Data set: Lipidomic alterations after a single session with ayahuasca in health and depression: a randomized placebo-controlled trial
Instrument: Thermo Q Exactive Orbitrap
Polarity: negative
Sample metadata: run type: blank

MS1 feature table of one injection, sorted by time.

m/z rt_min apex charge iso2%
136.9359 4.13 7.1e4 - -
572.8048 4.14 1.1e5 - -
472.9170 4.14 7.3e4 - -
229.1080 4.14 7.3e4 - -
172.9501 4.14 7.2e4 - -
259.1552 4.14 7.2e4 - -
243.9531 4.14 7.0e4 - -
229.1443 4.16 9.3e4 - -
213.1135 4.16 7.7e4 - -
165.0192 4.16 7.7e4 - -
123.0564 4.16 7.2e4 - -
171.0201 4.17 1.2e5 - -
217.0140 4.18 2.8e5 - -
153.0920 4.18 7.1e4 - -
140.9718 4.19 1.3e5 - -
223.0277 4.19 6.9e4 - -
141.0109 4.21 2.3e5 - -
217.0171 4.21 1.2e5 - -
146.9708 4.22 1.6e5 - -
358.9511 4.22 9.2e4 - -
241.1445 4.22 8.7e4 - -
224.0232 4.22 7.8e4 - -
367.8857 4.22 7.1e4 - -
431.8351 4.22 6.9e4 - -
330.9017 4.22 6.9e4 - -
136.8630 4.23 8.7e4 - -
254.9068 4.23 8.6e4 - -
219.9991 4.23 8.2e4 - -
131.0615 4.23 8.0e4 - -
341.1961 4.23 7.3e4 - -
197.1183 4.23 7.3e4 - -
253.1444 4.25 7.9e4 - -
171.0664 4.25 7.5e4 - -
287.0443 4.25 7.0e4 - -
165.0193 4.28 1.2e5 - -
246.9942 4.28 9.0e4 - -
163.0766 4.28 7.0e4 - -
216.9944 4.29 2.2e5 - -
149.0607 4.29 8.2e4 - -
378.9849 4.29 7.9e4 - -
315.1812 4.29 7.6e4 - -
142.0121 4.30 8.6e4 - -
116.0798 4.30 8.4e4 - -
216.9888 4.32 1.2e5 - -
187.1340 4.32 7.2e4 - -
221.0666 4.33 2.3e5 - -
357.9746 4.33 8.1e4 - -
376.9438 4.33 7.3e4 - -
428.3381 4.33 7.2e4 - -
145.0870 4.33 7.1e4 - -
215.1652 4.34 7.7e4 - -
534.8204 4.34 7.6e4 - -
178.0955 4.35 9.4e4 - -
512.8386 4.35 8.3e4 - -
358.9518 4.35 7.1e4 - -
520.2417 4.36 8.8e4 - -
149.0095 4.36 6.9e4 - -
217.0171 4.38 1.1e5 - -
387.2025 4.38 1.1e5 - -
157.9941 4.38 8.1e4 - -
376.8915 4.38 7.7e4 - -
301.1656 4.38 7.3e4 - -
147.0133 4.38 7.1e4 - -
457.9980 4.38 7.0e4 - -
307.9931 4.39 2.5e5 - -
401.2180 4.39 8.4e4 - -
125.0432 4.40 1.0e5 - -
285.2074 4.40 8.0e4 - -
490.8734 4.40 6.9e4 - -
245.1030 4.41 6.9e4 - -
415.2337 4.41 6.9e4 - -
141.0109 4.43 2.4e5 - -
130.9922 4.43 1.8e5 - -
125.9001 4.43 1.3e5 - -
334.9930 4.43 7.7e4 - -
183.0047 4.44 8.1e4 - -
389.0766 4.44 7.3e4 - -
259.1553 4.45 7.4e4 - -
235.9208 4.45 6.9e4 - -
169.1233 4.46 7.2e4 - -
216.9158 4.47 1.0e5 - -
140.9721 4.49 1.3e5 - -
448.8463 4.51 8.0e4 - -
131.0615 4.51 7.9e4 - -
147.9701 4.51 7.5e4 - -
146.9740 4.51 7.0e4 - -
471.2819 4.51 7.0e4 - -
311.2227 4.54 8.0e4 - -
431.2285 4.56 9.2e4 - -
169.0171 4.56 7.9e4 - -
217.0140 4.57 2.7e5 - -
136.8629 4.57 7.6e4 - -
216.9944 4.58 2.7e5 - -
345.1555 4.58 1.0e5 - -
216.9888 4.60 1.3e5 - -
229.0446 4.60 7.6e4 - -
141.0113 4.61 2.6e5 - -
494.8279 4.61 7.5e4 - -
282.2521 4.62 8.2e4 - -
213.0155 4.62 7.3e4 - -
253.1444 4.62 7.2e4 - -
249.1497 4.63 1.0e5 - -
122.0329 4.65 1.1e5 - -
490.8729 4.65 9.8e4 - -
256.9581 4.65 8.3e4 - -
211.9313 4.65 8.2e4 - -
141.0613 4.66 1.5e5 - -
165.0193 4.66 8.4e4 - -
147.9701 4.66 7.4e4 - -
216.9944 4.67 2.7e5 - -
147.0135 4.67 8.5e4 - -
123.0564 4.67 8.5e4 - -
375.2024 4.67 8.2e4 - -
155.1077 4.68 1.1e5 - -
396.1462 4.68 9.3e4 - -
259.1189 4.68 8.0e4 - -
300.2627 4.68 7.3e4 - -
375.2749 4.69 1.6e5 - -
418.9129 4.69 1.1e5 - -
206.9805 4.69 8.0e4 - -
223.0282 4.69 7.0e4 - -
219.9991 4.71 9.0e4 - -
564.3440 4.72 7.2e4 - -
331.1763 4.73 7.9e4 - -
141.0114 4.74 2.8e5 - -
286.9509 4.74 9.2e4 - -
357.1919 4.74 8.7e4 - -
113.0244 4.74 7.6e4 - -
435.8611 4.76 9.9e4 - -
274.9622 4.76 9.0e4 - -
375.2935 4.76 7.5e4 - -
418.9675 4.76 7.3e4 - -
139.0231 4.76 7.2e4 - -
142.0121 4.77 8.3e4 - -
197.1186 4.77 8.0e4 - -
255.1239 4.77 7.1e4 - -
332.8839 4.78 9.5e4 - -
327.1806 4.78 9.2e4 - -
175.0975 4.78 8.5e4 - -
375.1660 4.78 8.0e4 - -
410.1621 4.79 8.6e4 - -
141.0626 4.80 1.1e5 - -
229.1079 4.80 8.3e4 - -
136.8631 4.80 7.8e4 - -
389.0765 4.80 7.6e4 - -
145.0870 4.82 7.4e4 - -
216.9176 4.83 1.3e5 - -
283.1915 4.83 9.3e4 - -
341.1963 4.83 9.3e4 - -
131.0615 4.83 7.0e4 - -
445.2433 4.84 7.4e4 - -
163.0764 4.84 7.1e4 - -
197.0203 4.84 6.8e4 - -
301.0777 4.85 8.2e4 - -
333.1553 4.85 7.1e4 - -
230.9345 4.86 8.0e4 - -
157.0356 4.86 6.9e4 - -
140.9725 4.88 1.4e5 - -
187.1339 4.88 1.0e5 - -
657.3829 4.89 7.6e4 - -
334.9927 4.89 7.0e4 - -
817.5799 4.90 2.3e5 - -
301.1657 4.90 8.8e4 - -
253.1445 4.90 6.9e4 - -
361.1867 4.91 7.6e4 - -
217.0127 4.93 2.4e5 - -
241.1808 4.93 9.7e4 - -
550.8392 4.93 7.1e4 - -
225.1495 4.93 6.9e4 - -
197.9631 4.94 2.2e5 - -
146.9599 4.94 1.7e5 - -
217.0866 4.94 1.2e5 - -
343.0370 4.94 9.1e4 - -
369.3009 4.94 7.7e4 - -
543.2294 4.94 7.3e4 - -
494.3412 4.94 7.1e4 - -
448.8460 4.95 8.2e4 - -
410.1625 4.95 8.1e4 - -
541.3230 4.95 8.0e4 - -
148.9701 4.96 3.4e5 - -
453.2889 4.96 1.2e5 - -
189.9796 4.96 8.9e4 - -
136.0166 4.96 7.5e4 - -
343.1761 4.96 7.0e4 - -
359.1711 4.98 1.4e5 - -
125.9001 4.98 1.0e5 - -
844.6051 4.98 7.2e4 - -
122.0247 4.98 6.9e4 - -
172.1061 4.99 8.3e4 - -
167.0713 4.99 8.0e4 - -
300.0808 5.00 1.1e5 - -
512.8379 5.00 7.3e4 - -
217.0888 5.01 1.4e5 - -
371.1704 5.01 7.8e4 - -
157.9941 5.01 7.1e4 - -
358.9494 5.01 6.9e4 - -
215.1652 5.02 7.6e4 - -
298.1562 5.02 7.2e4 - -
391.3057 5.04 7.7e4 - -
818.5850 5.04 7.6e4 - -
